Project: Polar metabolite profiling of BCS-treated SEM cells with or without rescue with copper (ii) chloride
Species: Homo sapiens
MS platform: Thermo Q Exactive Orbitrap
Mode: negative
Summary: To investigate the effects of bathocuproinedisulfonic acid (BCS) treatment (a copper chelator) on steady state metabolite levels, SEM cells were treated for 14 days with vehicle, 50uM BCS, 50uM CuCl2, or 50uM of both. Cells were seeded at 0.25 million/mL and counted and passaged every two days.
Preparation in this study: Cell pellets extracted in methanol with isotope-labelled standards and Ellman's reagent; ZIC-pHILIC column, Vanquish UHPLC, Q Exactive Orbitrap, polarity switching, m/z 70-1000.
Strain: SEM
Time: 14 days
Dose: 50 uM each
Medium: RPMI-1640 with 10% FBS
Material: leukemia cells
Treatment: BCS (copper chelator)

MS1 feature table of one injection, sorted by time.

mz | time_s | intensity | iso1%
371.974 | 575 | 1.2e5 | -
419.085 | 575 | 1.1e5 | -
102.056 | 575 | 1.9e6 | -
290.052 | 575 | 1.3e6 | -
104.035 | 575 | 1.1e6 | -
293.052 | 575 | 7.7e5 | 13
246.062 | 575 | 7.7e5 | -
74.025 | 575 | 6.8e5 | -
305.052 | 575 | 5.9e5 | -
334.076 | 575 | 4.8e5 | -
134.049 | 575 | 4.7e5 | -
151.056 | 575 | 2.4e5 | -
184.002 | 575 | 1.9e5 | -
390.982 | 575 | 1.9e5 | -
271.046 | 575 | 1.9e5 | -
289.068 | 575 | 1.9e5 | -
262.057 | 575 | 1.9e5 | -
142.015 | 575 | 1.8e5 | -
453.088 | 575 | 1.8e5 | -
185.046 | 575 | 1.7e5 | -
245.078 | 575 | 1.7e5 | -
145.193 | 575 | 1.7e5 | -
363.057 | 575 | 1.6e5 | -
146.906 | 575 | 1.5e5 | -
202.072 | 575 | 1.4e5 | -
293.099 | 575 | 1.4e5 | -
396.199 | 575 | 1.3e5 | -
232.083 | 575 | 1.3e5 | -
373.078 | 575 | 1.3e5 | -
144.067 | 575 | 1.2e5 | -
221.155 | 575 | 1.1e5 | -
311.041 | 575 | 1.0e5 | -
435.079 | 575 | 9.7e4 | -
249.062 | 576 | 1.5e5 | -
383.084 | 576 | 4.0e5 | -
144.007 | 576 | 3.2e5 | -
190.036 | 576 | 3.0e5 | -
272.041 | 576 | 2.9e5 | -
116.035 | 576 | 1.5e5 | -
333.068 | 576 | 1.4e5 | -
255.051 | 576 | 1.0e5 | -
230.078 | 576 | 9.9e4 | -
369.047 | 578 | 5.1e5 | 21
291.055 | 578 | 1.8e5 | -
96.970 | 578 | 1.9e6 | -
162.041 | 578 | 5.5e5 | -
185.112 | 578 | 3.4e5 | -
221.030 | 578 | 3.1e5 | -
291.036 | 578 | 2.6e5 | -
98.025 | 578 | 2.0e5 | -
410.102 | 578 | 1.9e5 | -
205.035 | 578 | 1.8e5 | -
183.030 | 578 | 1.5e5 | -
74.991 | 578 | 1.4e5 | -
186.026 | 578 | 1.3e5 | -
96.009 | 578 | 1.2e5 | -
146.018 | 578 | 1.0e5 | -
423.080 | 578 | 9.8e4 | -
273.061 | 578 | 9.7e4 | -
247.046 | 579 | 2.1e6 | 12
287.041 | 579 | 2.7e5 | -
327.036 | 579 | 1.7e5 | -
329.112 | 579 | 7.8e5 | 10
102.020 | 579 | 6.0e5 | -
227.020 | 579 | 2.4e5 | -
307.031 | 579 | 2.1e5 | -
659.234 | 579 | 1.7e5 | 15
229.959 | 579 | 1.5e5 | -
498.147 | 579 | 1.3e5 | -
243.051 | 579 | 1.3e5 | -
141.092 | 579 | 1.2e5 | -
152.035 | 579 | 1.1e5 | -
681.218 | 579 | 1.1e5 | -
144.030 | 579 | 1.0e5 | -
267.072 | 579 | 1.0e5 | -
185.009 | 579 | 1.0e5 | -
264.983 | 579 | 1.0e5 | -
261.025 | 579 | 9.6e4 | -
578.032 | 579 | 9.6e4 | -
154.028 | 581 | 1.5e6 | -
351.094 | 581 | 3.1e5 | 7
397.115 | 581 | 1.7e5 | -
88.040 | 581 | 1.3e5 | -
122.033 | 581 | 1.3e5 | -
92.022 | 581 | 1.3e5 | -
159.103 | 581 | 1.0e5 | -
275.041 | 582 | 1.1e6 | -
181.014 | 582 | 5.0e5 | -
337.094 | 582 | 2.3e5 | -
134.046 | 582 | 1.5e5 | -
695.249 | 582 | 1.4e5 | 17
534.160 | 582 | 1.1e5 | -
187.061 | 582 | 1.0e5 | -
150.002 | 582 | 9.7e4 | -
168.043 | 584 | 6.9e5 | -
122.985 | 584 | 6.7e5 | -
152.012 | 584 | 5.8e5 | -
130.051 | 584 | 5.1e5 | -
218.067 | 584 | 3.7e5 | -
283.067 | 584 | 3.6e5 | -
178.036 | 584 | 3.0e5 | -
95.962 | 584 | 2.7e5 | -
159.030 | 584 | 2.5e5 | -
242.080 | 584 | 1.7e5 | -
114.020 | 584 | 1.4e5 | -
226.049 | 584 | 1.3e5 | -
218.035 | 584 | 1.0e5 | -
427.126 | 585 | 1.7e5 | 10
78.959 | 585 | 9.0e5 | -
280.036 | 585 | 5.1e5 | -
137.024 | 585 | 2.4e5 | -
548.190 | 585 | 2.3e5 | 18
160.062 | 585 | 2.1e5 | -
228.064 | 585 | 1.5e5 | -
276.044 | 585 | 1.2e5 | -
131.035 | 587 | 3.3e5 | -
131.083 | 587 | 2.1e5 | -
449.108 | 587 | 1.0e5 | -
343.092 | 588 | 1.6e5 | 9
132.030 | 588 | 1.5e6 | -
391.089 | 588 | 4.1e5 | 22
259.057 | 588 | 1.8e5 | -
146.025 | 588 | 1.5e5 | -
174.088 | 588 | 1.4e5 | -
378.049 | 588 | 1.0e5 | -
201.041 | 590 | 5.0e5 | -
374.086 | 590 | 2.1e5 | -
337.041 | 590 | 2.0e5 | -
360.039 | 590 | 9.9e4 | -
297.026 | 590 | 9.8e4 | -
469.084 | 591 | 1.3e5 | -
186.953 | 591 | 2.2e5 | -
193.035 | 591 | 1.9e5 | -
209.009 | 591 | 1.7e5 | -
389.056 | 591 | 1.6e5 | -
232.946 | 591 | 1.4e5 | -
135.045 | 591 | 1.4e5 | -
339.037 | 591 | 1.0e5 | -
131.071 | 591 | 9.9e4 | -
689.129 | 592 | 1.5e5 | -
686.125 | 593 | 9.2e5 | 28
525.036 | 593 | 5.4e5 | -
203.020 | 593 | 2.3e5 | -
300.049 | 593 | 2.0e5 | -
110.991 | 593 | 1.3e5 | -
708.107 | 593 | 1.2e5 | -
199.991 | 593 | 1.1e5 | -
279.947 | 593 | 1.0e5 | -
99.009 | 594 | 9.3e5 | -
279.939 | 594 | 6.6e5 | 9
166.015 | 594 | 1.7e5 | -
503.133 | 595 | 3.3e5 | -
502.978 | 595 | 3.0e5 | -
563.986 | 595 | 2.2e5 | 28
459.065 | 595 | 1.3e5 | -
448.997 | 595 | 1.1e5 | -
473.081 | 596 | 8.3e5 | -
354.073 | 596 | 3.4e5 | -
134.047 | 596 | 3.3e5 | -
858.142 | 596 | 3.1e5 | -
371.020 | 596 | 2.6e5 | -
252.021 | 596 | 2.1e5 | -
365.038 | 596 | 2.0e5 | -
286.050 | 596 | 1.7e5 | -
412.064 | 596 | 1.6e5 | -
241.145 | 596 | 1.5e5 | -
303.045 | 596 | 1.5e5 | -
149.010 | 596 | 1.5e5 | -
334.126 | 596 | 1.4e5 | -
526.039 | 596 | 1.2e5 | -
170.028 | 596 | 1.1e5 | -
492.872 | 596 | 1.0e5 | -
111.045 | 596 | 1.0e5 | -
291.160 | 596 | 9.9e4 | -
260.071 | 597 | 1.5e5 | -
251.024 | 597 | 1.7e6 | 20
123.999 | 597 | 8.5e5 | -
78.959 | 597 | 7.9e5 | -
278.947 | 597 | 5.6e5 | -
236.037 | 597 | 5.5e5 | 16
248.984 | 597 | 2.9e5 | -
192.988 | 597 | 2.8e5 | -
203.056 | 597 | 2.4e5 | -
212.020 | 597 | 2.2e5 | -
175.018 | 597 | 2.2e5 | -
197.057 | 597 | 1.9e5 | -
252.526 | 597 | 1.8e5 | -
386.979 | 597 | 1.7e5 | -
191.011 | 597 | 1.7e5 | -
177.092 | 597 | 1.3e5 | -
558.066 | 597 | 1.3e5 | -
125.766 | 597 | 1.3e5 | -
503.353 | 597 | 1.3e5 | -
179.046 | 597 | 1.2e5 | -
155.071 | 597 | 1.2e5 | -
141.056 | 597 | 1.1e5 | -
389.031 | 597 | 1.1e5 | -
106.996 | 597 | 1.1e5 | -
415.073 | 597 | 1.1e5 | -
341.109 | 597 | 9.8e4 | -
678.077 | 598 | 4.5e5 | -
566.980 | 598 | 3.9e5 | 29
382.068 | 598 | 2.0e5 | -
474.083 | 598 | 1.6e5 | -
475.077 | 598 | 1.0e5 | -
248.049 | 598 | 1.0e5 | -
99.009 | 599 | 1.4e6 | -
219.051 | 599 | 5.6e5 | -
76.012 | 599 | 2.6e5 | -
226.083 | 599 | 2.2e5 | -
404.990 | 599 | 1.3e5 | -
476.084 | 599 | 1.2e5 | -
502.758 | 599 | 1.2e5 | -
183.103 | 599 | 1.2e5 | -
113.061 | 599 | 1.1e5 | -
683.060 | 600 | 1.3e5 | -
697.055 | 600 | 3.6e5 | -
489.075 | 600 | 1.9e5 | 30
546.099 | 600 | 1.6e5 | -
213.186 | 600 | 1.5e5 | -
869.069 | 600 | 1.4e5 | -
564.111 | 600 | 1.3e5 | -
269.030 | 600 | 1.3e5 | -
679.079 | 600 | 1.2e5 | 49
141.092 | 600 | 1.2e5 | -
557.030 | 600 | 1.0e5 | -
431.030 | 600 | 9.8e4 | -
157.087 | 602 | 3.1e5 | -
125.024 | 602 | 3.0e5 | -
221.030 | 602 | 2.2e5 | -
323.015 | 602 | 1.6e5 | -
446.034 | 602 | 1.4e5 | -
168.082 | 602 | 1.2e5 | -
199.134 | 602 | 1.1e5 | -
88.040 | 602 | 1.1e5 | -
395.028 | 603 | 1.6e5 | -
385.016 | 603 | 1.6e5 | -
261.073 | 603 | 1.3e5 | -
190.950 | 603 | 1.3e5 | -
698.056 | 603 | 1.1e5 | -
259.022 | 603 | 1.0e5 | -
487.100 | 604 | 1.8e5 | -
390.037 | 605 | 1.3e6 | -
193.024 | 605 | 6.1e5 | -
443.014 | 605 | 5.3e5 | -
407.028 | 605 | 5.1e5 | -
425.038 | 605 | 5.0e5 | -
217.016 | 605 | 3.5e5 | -
423.059 | 605 | 2.4e5 | -
377.017 | 605 | 1.6e5 | -
487.021 | 605 | 1.6e5 | -
406.032 | 605 | 1.6e5 | -
142.999 | 605 | 1.5e5 | -
259.009 | 605 | 1.2e5 | -
208.046 | 605 | 1.2e5 | -
341.027 | 605 | 1.1e5 | -
246.034 | 605 | 1.0e5 | -
164.056 | 606 | 1.2e6 | -
71.014 | 606 | 5.8e5 | -
130.999 | 606 | 3.4e5 | -
584.125 | 606 | 2.5e5 | 23
461.024 | 606 | 1.7e5 | -
205.035 | 606 | 1.3e5 | -
149.009 | 606 | 1.3e5 | -
101.024 | 608 | 1.7e6 | 6
402.061 | 608 | 1.3e6 | 32
245.030 | 608 | 8.8e5 | -
364.057 | 608 | 7.0e5 | -
425.003 | 608 | 4.1e5 | -
133.014 | 608 | 3.8e5 | -
424.042 | 608 | 1.8e5 | -
382.080 | 608 | 1.7e5 | -
566.114 | 608 | 1.6e5 | -
602.134 | 608 | 1.5e5 | -
103.040 | 608 | 1.5e5 | -
163.076 | 608 | 1.0e5 | -
347.043 | 609 | 1.8e6 | 15
586.993 | 609 | 2.1e5 | 30
520.990 | 609 | 1.2e5 | 25
83.014 | 609 | 7.9e5 | -
441.049 | 609 | 5.3e5 | -
405.029 | 609 | 3.8e5 | -
281.028 | 609 | 2.6e5 | -
323.029 | 609 | 2.4e5 | -
441.070 | 609 | 2.1e5 | -
505.030 | 609 | 1.7e5 | -
173.026 | 609 | 1.6e5 | -
197.009 | 609 | 1.5e5 | -
213.002 | 609 | 1.2e5 | -
200.174 | 609 | 1.2e5 | -
201.017 | 609 | 1.1e5 | -
275.058 | 609 | 1.0e5 | -
154.015 | 609 | 1.0e5 | -
421.073 | 610 | 2.7e5 | -
361.039 | 610 | 2.6e5 | -
73.029 | 610 | 7.9e5 | -
423.039 | 610 | 7.1e5 | -
303.053 | 610 | 4.2e5 | -
346.046 | 610 | 3.9e5 | -
343.029 | 610 | 3.5e5 | 24
403.033 | 610 | 2.7e5 | 16
283.067 | 610 | 2.1e5 | -
223.029 | 610 | 2.0e5 | -
346.056 | 610 | 1.7e5 | -
78.959 | 610 | 1.6e5 | -
251.018 | 610 | 1.4e5 | -
321.064 | 610 | 1.3e5 | -
129.058 | 610 | 1.3e5 | -
439.013 | 610 | 1.2e5 | -
466.002 | 610 | 1.2e5 | -
381.014 | 610 | 1.0e5 | -
239.019 | 612 | 9.6e4 | -
397.043 | 612 | 8.5e5 | 18
113.024 | 612 | 6.6e5 | -
379.032 | 612 | 6.0e5 | 20
258.039 | 612 | 2.6e5 | -
396.047 | 612 | 2.4e5 | -
389.057 | 612 | 2.3e5 | -
385.022 | 612 | 1.8e5 | 12
124.023 | 612 | 1.7e5 | -
378.036 | 612 | 1.5e5 | -
166.015 | 612 | 1.3e5 | -
177.004 | 612 | 1.2e5 | -
362.042 | 612 | 1.2e5 | -
319.048 | 612 | 1.2e5 | -
190.950 | 612 | 1.1e5 | -
637.052 | 612 | 1.1e5 | -
361.018 | 613 | 8.3e5 | 12
253.050 | 613 | 1.6e5 | -
217.035 | 613 | 1.9e6 | -
302.534 | 613 | 4.8e5 | -
168.991 | 613 | 4.1e5 | -
371.047 | 613 | 2.9e5 | -
179.020 | 613 | 2.8e5 | -
195.030 | 613 | 2.3e5 | -
139.004 | 613 | 2.0e5 | -
640.033 | 613 | 1.4e5 | -
251.004 | 613 | 1.1e5 | -
96.009 | 613 | 1.0e5 | -
152.981 | 615 | 4.2e5 | -
613.143 | 615 | 4.2e5 | -
417.050 | 615 | 1.6e5 | -
435.058 | 615 | 1.5e5 | -
116.983 | 615 | 1.4e5 | -
380.053 | 615 | 1.3e5 | -
169.016 | 615 | 1.1e5 | -
76.970 | 616 | 6.3e5 | -
218.039 | 616 | 1.6e5 | -
157.014 | 618 | 4.9e5 | -
294.994 | 618 | 3.4e5 | -
372.971 | 618 | 2.0e5 | -
173.046 | 618 | 1.4e5 | -
614.147 | 618 | 1.2e5 | -
238.978 | 618 | 1.1e5 | -
390.982 | 619 | 2.5e5 | -
249.025 | 619 | 1.6e5 | -
138.986 | 619 | 1.3e5 | -
341.073 | 621 | 3.7e5 | -
456.009 | 621 | 1.7e5 | 12
231.051 | 621 | 7.5e5 | 10
175.025 | 621 | 3.6e5 | -
321.026 | 621 | 3.5e5 | 17
481.039 | 621 | 2.7e5 | 32
641.946 | 621 | 2.6e5 | 24
122.482 | 621 | 1.7e5 | -
313.004 | 621 | 1.5e5 | -
231.015 | 621 | 1.3e5 | -
453.090 | 621 | 1.3e5 | 18
127.040 | 621 | 1.3e5 | -
437.998 | 621 | 1.2e5 | -
92.022 | 621 | 1.1e5 | -
155.071 | 621 | 1.0e5 | -
155.108 | 621 | 1.0e5 | -
123.902 | 621 | 1.0e5 | -
448.005 | 621 | 9.9e4 | -
459.981 | 622 | 1.2e5 | -
200.974 | 622 | 8.3e5 | -
247.031 | 622 | 3.3e5 | -
367.089 | 622 | 2.5e5 | -
267.953 | 622 | 2.5e5 | -
74.991 | 622 | 1.6e5 | -
189.041 | 622 | 1.4e5 | -
79.957 | 622 | 1.3e5 | -
201.982 | 622 | 1.2e5 | -
273.073 | 622 | 1.1e5 | -
153.019 | 622 | 1.0e5 | -
154.981 | 624 | 1.5e6 | 7
453.994 | 624 | 3.4e5 | 18
492.950 | 624 | 1.6e5 | 15
514.932 | 624 | 1.5e5 | -
232.964 | 624 | 1.4e5 | -
232.046 | 624 | 1.3e5 | -
295.046 | 624 | 1.2e5 | -
216.969 | 624 | 1.1e5 | -
207.015 | 626 | 1.5e6 | 9
311.062 | 626 | 1.5e5 | -
475.976 | 626 | 1.4e5 | -
99.045 | 626 | 1.1e5 | -
245.961 | 626 | 1.1e5 | -
106.996 | 626 | 1.1e5 | -
